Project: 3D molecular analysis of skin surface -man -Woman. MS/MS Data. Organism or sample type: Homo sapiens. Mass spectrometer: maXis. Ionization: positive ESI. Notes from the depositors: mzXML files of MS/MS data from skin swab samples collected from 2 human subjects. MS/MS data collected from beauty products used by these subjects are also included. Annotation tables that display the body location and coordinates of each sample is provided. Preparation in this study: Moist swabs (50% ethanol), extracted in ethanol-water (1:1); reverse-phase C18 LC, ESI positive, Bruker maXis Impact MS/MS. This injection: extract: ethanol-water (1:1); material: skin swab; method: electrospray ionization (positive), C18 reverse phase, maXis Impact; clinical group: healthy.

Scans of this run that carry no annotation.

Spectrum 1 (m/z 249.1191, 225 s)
{"mz_values": [87.9107,98.9754,189.0335,189.0526,189.1272,195.1373,204.1776,208.0433,214.0452,215.0947,231.9564,247.1338],
 "intensity_values": [0.283,0.943,0.434,0.717,0.585,0.830,0.717,0.774,0.774,0.811,0.566,1.000]}

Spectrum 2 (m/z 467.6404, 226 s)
{"mz_values": [117.0903,133.0630,133.0874,155.0984,160.1051,163.1158,177.1100,195.0900,200.1341,204.1349,217.0752,221.1423,230.1565,234.0952,243.1471,270.8474,273.1483,297.1720,298.0922,300.1850,303.1472,316.1107,324.1759,333.1669,342.2035,345.2068,369.2009,379.2063,407.1450,449.2281,461.9355,462.2480,465.0909,465.2756],
 "intensity_values": [0.615,0.471,0.461,0.567,0.452,0.471,0.625,0.461,0.586,0.481,0.442,0.865,0.615,0.452,0.500,0.635,0.481,0.529,0.481,0.567,0.452,0.519,0.442,0.452,0.461,0.461,0.442,0.740,0.471,0.452,0.519,0.500,0.548,1.000]}

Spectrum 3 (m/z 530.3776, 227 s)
{"mz_values": [99.0426,103.0762,129.0938,133.0238,149.0610,149.9882,166.0850,169.0994,176.8200,177.1060,180.0714,184.9430,187.1064,191.1097,199.0963,199.1244,205.1425,223.0919,240.0810,265.1522,267.1001,301.2130,318.1907,341.8129,358.1376,378.1060,386.1199,416.1974,467.8541,469.4094,493.2119,503.7960,504.2607,511.2880,511.9227,514.3345],
 "intensity_values": [0.639,0.736,0.778,0.625,0.681,0.639,0.819,0.805,0.639,0.708,0.625,0.708,0.611,0.597,0.583,0.695,0.653,0.778,0.639,0.695,0.597,0.667,0.611,0.875,0.667,0.736,0.917,0.708,0.778,0.722,0.597,0.764,0.708,0.639,1.000,0.597]}

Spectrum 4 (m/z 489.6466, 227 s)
{"mz_values": [131.0480,133.0854,144.0761,166.0825,175.0830,177.1113,199.1365,230.1501,231.0629,232.1315,243.1544,253.1674,254.1376,265.1425,285.1744,294.8297,296.1981,331.1607,338.8464,342.1994,353.2096,372.1930,412.1958,416.1853,437.1448,444.8976,467.9575,470.5139,471.1530,475.2831,481.9402,486.2928,486.5122,487.2236,487.9619],
 "intensity_values": [0.480,1.000,0.559,0.529,0.569,0.490,0.539,0.500,0.539,0.598,0.510,0.569,0.539,0.608,0.471,0.559,0.520,0.539,0.490,0.510,0.500,0.500,0.520,0.500,0.471,0.637,0.559,0.529,0.539,0.529,0.549,0.461,0.588,0.510,0.520]}

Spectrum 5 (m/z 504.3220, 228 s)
{"mz_values": [145.0142,145.1029,161.0987,196.0752,221.1326,231.1356,232.1321,250.9275,287.1710,298.1710,309.1713,322.1972,331.8494,375.2249,378.2340,380.1019,392.1109,397.2468,438.2485,441.1535,453.1127,459.1653,484.2896,487.2454,496.9741,497.3090,498.9564,501.3826,501.9888,502.0424],
 "intensity_values": [0.395,0.421,0.509,0.465,1.000,0.404,0.491,0.465,0.482,0.518,0.579,0.509,0.491,0.456,0.465,0.412,0.482,0.430,0.421,0.851,0.430,0.474,0.509,0.412,0.588,0.447,0.544,0.641,0.465,0.632]}

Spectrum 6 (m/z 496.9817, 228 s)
{"mz_values": [123.0431,124.0807,133.0851,163.0750,166.0877,170.9263,177.1108,188.1042,199.1256,211.1115,218.1584,221.1356,225.0552,237.0181,243.1497,270.8309,309.1916,315.0887,316.8469,335.0510,343.1943,346.2205,353.2195,387.1141,405.2355,408.2096,408.7325,435.2373,469.2804,474.2687,474.9494,477.2944,489.9293,491.9754,494.3031,495.2900],
 "intensity_values": [0.379,0.371,1.000,0.341,0.409,0.439,0.379,0.379,0.439,0.386,0.402,0.432,0.364,0.417,0.470,0.394,0.417,0.462,0.356,0.341,0.424,0.545,0.432,0.364,0.386,0.432,0.424,0.394,0.356,0.455,0.379,0.364,0.348,0.417,0.470,0.553]}

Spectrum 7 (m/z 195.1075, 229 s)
{"mz_values": [98.9814,102.0883,107.0867,114.9510,117.9923,133.0448,133.0953,136.0411,142.0412,151.0506,151.1069,152.0576,161.0586,169.0273,174.9882,178.1275,179.1409,182.0830,184.0864,193.0829,193.1141],
 "intensity_values": [0.500,0.243,0.600,0.600,0.672,0.771,0.685,0.600,0.572,0.572,0.572,0.800,0.672,0.800,0.528,0.271,0.643,0.343,1.000,0.514,0.371]}

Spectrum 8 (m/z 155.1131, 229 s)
{"mz_values": [95.0846,104.8516,109.0687,109.0978,114.9681,119.0830,136.0527,137.0923],
 "intensity_values": [0.625,0.275,0.462,1.000,0.600,0.937,0.575,0.713]}

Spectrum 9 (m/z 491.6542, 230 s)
{"mz_values": [133.0861,155.1060,177.1100,199.1273,217.0813,221.1382,231.0876,238.1320,241.0832,257.1640,265.1544,267.1592,299.1035,300.0887,303.0921,307.1559,310.1944,316.2030,321.1626,371.2576,378.1959,391.2528,399.1933,410.1103,446.3479,449.2876,457.2276,475.2697,489.1859,489.2318,489.2871,489.9609],
 "intensity_values": [0.418,0.379,1.000,0.612,0.398,0.709,0.437,0.447,0.505,0.553,0.563,0.486,0.486,0.418,0.427,0.408,0.563,0.524,0.456,0.437,0.631,0.388,0.427,0.408,0.369,0.476,0.408,0.893,0.466,0.748,0.456,0.427]}

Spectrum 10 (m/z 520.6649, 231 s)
{"mz_values": [133.0829,146.0899,155.0976,177.1102,199.1235,221.1399,224.1605,232.1231,252.1585,262.8727,265.1639,265.8269,287.1773,308.6849,309.1806,315.1842,361.2178,411.9012,475.1978,496.2401,508.8613,512.2609,514.1004,518.6217,520.6651],
 "intensity_values": [0.414,0.247,0.526,0.451,0.791,1.000,0.242,0.493,0.256,0.270,0.251,0.247,0.251,0.270,0.316,0.298,0.242,0.312,0.312,0.293,0.237,0.237,0.270,0.279,0.512]}

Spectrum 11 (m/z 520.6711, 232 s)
{"mz_values": [89.0562,109.0643,122.0625,152.0670,177.1102,178.1168,199.0849,199.1285,209.1553,215.1351,221.1342,243.1520,256.1653,261.0298,266.1641,279.8389,286.1631,309.6925,321.1135,344.1494,353.1981,379.0661,384.2253,408.0644,442.2734,460.6884,463.2163,472.2592,481.2629,504.2974,505.0293,505.4364,510.0104,517.2809,518.7261,518.9845],
 "intensity_values": [0.431,0.388,0.543,0.440,0.716,0.371,0.431,0.492,0.362,0.474,1.000,0.793,0.440,0.388,0.448,0.397,0.466,0.466,0.509,0.388,0.379,0.500,0.423,0.414,0.371,0.526,0.371,0.397,0.388,0.423,0.526,0.362,0.466,0.405,0.526,0.362]}

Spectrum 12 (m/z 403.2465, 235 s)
{"mz_values": [99.0407,126.0995,135.0816,141.0537,143.0771,179.0289,200.0158,200.1059,216.1320,217.1016,227.1225,229.1130,231.1236,245.1293,246.1461,275.0692,296.2635,300.0263,315.7357,324.1544,327.2144,331.1103,337.0906,339.1509,355.1051,357.1595,367.2105,370.1115,383.1696,383.3215,385.2331,386.2338,387.1957,387.2336,393.7047,401.1528],
 "intensity_values": [0.377,0.541,0.439,0.490,0.429,0.490,0.367,0.367,0.531,0.398,0.388,0.449,0.408,0.418,0.388,0.388,0.377,0.500,0.398,0.398,0.398,0.980,0.388,0.551,0.449,0.408,0.459,0.582,0.551,0.398,0.408,0.418,1.000,0.510,0.449,0.663]}
